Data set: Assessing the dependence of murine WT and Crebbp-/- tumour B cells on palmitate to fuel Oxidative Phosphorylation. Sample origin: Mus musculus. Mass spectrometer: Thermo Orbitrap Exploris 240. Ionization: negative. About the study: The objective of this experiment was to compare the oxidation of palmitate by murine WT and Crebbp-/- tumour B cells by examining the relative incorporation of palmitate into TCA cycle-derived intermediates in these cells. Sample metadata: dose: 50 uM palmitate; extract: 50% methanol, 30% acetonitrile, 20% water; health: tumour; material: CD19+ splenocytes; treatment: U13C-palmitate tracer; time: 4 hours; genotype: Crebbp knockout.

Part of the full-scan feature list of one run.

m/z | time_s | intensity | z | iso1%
490.881 | 551 | 2.4e5 | - | -
132.946 | 551 | 1.7e5 | - | -
140.977 | 551 | 1.2e5 | - | -
73.231 | 551 | 1.1e5 | - | -
397.890 | 551 | 9.0e4 | - | -
414.837 | 551 | 6.1e4 | - | -
76.093 | 551 | 5.8e4 | - | -
213.186 | 551 | 5.7e4 | - | -
767.313 | 551 | 5.6e4 | - | -
282.995 | 551 | 4.8e4 | - | -
229.012 | 551 | 4.6e4 | - | -
224.028 | 551 | 4.5e4 | - | -
840.310 | 552 | 6.8e5 | 1 | 22
742.333 | 552 | 4.8e5 | 1 | 13
322.045 | 552 | 4.1e5 | - | -
889.298 | 552 | 1.9e5 | - | -
732.722 | 552 | 1.3e5 | - | -
394.846 | 552 | 1.1e5 | - | -
784.813 | 552 | 7.0e4 | - | -
182.997 | 552 | 6.6e4 | - | -
805.331 | 552 | 6.0e4 | - | -
166.016 | 552 | 4.4e4 | - | -
880.785 | 553 | 3.8e5 | - | -
513.822 | 553 | 2.4e5 | - | -
316.869 | 553 | 1.7e5 | - | -
514.819 | 553 | 1.5e5 | - | -
82.030 | 553 | 1.4e5 | - | -
719.953 | 553 | 1.1e5 | - | -
286.010 | 553 | 5.9e4 | - | -
175.947 | 553 | 5.4e4 | - | -
92.022 | 553 | 5.1e4 | - | -
194.954 | 554 | 3.0e5 | - | -
496.863 | 554 | 2.5e5 | - | -
398.886 | 554 | 2.2e5 | - | -
74.025 | 554 | 1.9e5 | - | -
420.021 | 554 | 1.8e5 | - | -
652.756 | 554 | 1.8e5 | 1 | 17
96.974 | 554 | 1.5e5 | - | -
143.108 | 554 | 4.8e4 | - | -
96.972 | 555 | 3.4e5 | - | -
